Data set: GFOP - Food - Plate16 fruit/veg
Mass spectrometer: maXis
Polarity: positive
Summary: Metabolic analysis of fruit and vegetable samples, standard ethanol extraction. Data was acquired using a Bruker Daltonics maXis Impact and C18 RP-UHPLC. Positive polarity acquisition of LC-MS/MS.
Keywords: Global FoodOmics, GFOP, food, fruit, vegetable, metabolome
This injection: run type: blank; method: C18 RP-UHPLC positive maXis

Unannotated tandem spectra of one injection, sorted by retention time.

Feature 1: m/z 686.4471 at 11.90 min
671.123 5
686.450 100

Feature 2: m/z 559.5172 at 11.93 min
559.518 100

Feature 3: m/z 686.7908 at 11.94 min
365.729 6
438.297 6
447.289 6
452.287 6
475.295 6
670.791 7
671.459 7
686.793 100

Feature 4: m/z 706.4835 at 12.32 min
438.296 9
706.483 100

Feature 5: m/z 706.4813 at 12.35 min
505.334 6
706.482 100
